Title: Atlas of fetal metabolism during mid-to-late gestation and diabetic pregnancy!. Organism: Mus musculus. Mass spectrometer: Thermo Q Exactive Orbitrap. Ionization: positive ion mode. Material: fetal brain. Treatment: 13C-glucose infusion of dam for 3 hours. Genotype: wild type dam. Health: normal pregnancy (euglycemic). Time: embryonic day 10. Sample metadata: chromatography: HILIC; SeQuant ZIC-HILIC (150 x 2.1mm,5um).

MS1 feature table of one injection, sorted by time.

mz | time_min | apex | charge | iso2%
245.978 | 19.18 | 1.3e4 | - | -
250.008 | 19.18 | 8.7e3 | - | -
709.709 | 19.30 | 5.8e3 | - | -
211.169 | 19.30 | 4.7e3 | - | -
212.073 | 19.47 | 1.1e4 | - | -
582.705 | 19.47 | 7.6e3 | - | -
708.704 | 19.47 | 4.9e3 | - | -
844.617 | 19.53 | 8.1e3 | - | -
782.616 | 19.53 | 7.8e3 | - | -
746.661 | 19.53 | 7.5e3 | - | -
928.600 | 19.53 | 6.2e3 | - | -
156.980 | 19.53 | 4.2e3 | - | -
252.048 | 19.59 | 9.5e4 | 1 | -
376.786 | 19.59 | 5.0e4 | - | -
314.786 | 19.59 | 4.0e4 | - | -
622.724 | 19.59 | 3.9e4 | - | -
212.177 | 19.59 | 3.0e4 | - | -
438.786 | 19.59 | 2.6e4 | - | -
476.742 | 19.59 | 2.2e4 | - | -
638.697 | 19.59 | 2.2e4 | - | -
660.679 | 19.59 | 2.1e4 | - | -
378.784 | 19.59 | 1.9e4 | - | -
624.722 | 19.59 | 1.7e4 | - | -
560.724 | 19.59 | 1.6e4 | - | -
744.661 | 19.59 | 1.4e4 | - | -
662.678 | 19.59 | 1.3e4 | - | -
760.635 | 19.59 | 1.2e4 | - | -
478.740 | 19.59 | 1.2e4 | - | -
640.696 | 19.59 | 1.1e4 | - | -
414.743 | 19.59 | 1.0e4 | - | -
722.678 | 19.59 | 9.7e3 | - | -
440.784 | 19.59 | 9.1e3 | - | -
250.036 | 19.59 | 8.0e3 | - | -
540.740 | 19.59 | 7.2e3 | - | -
806.662 | 19.59 | 6.6e3 | - | -
762.634 | 19.59 | 6.3e3 | - | -
562.722 | 19.59 | 6.2e3 | - | -
370.752 | 19.59 | 5.8e3 | - | -
356.776 | 19.59 | 5.8e3 | - | -
598.679 | 19.59 | 5.6e3 | - | -
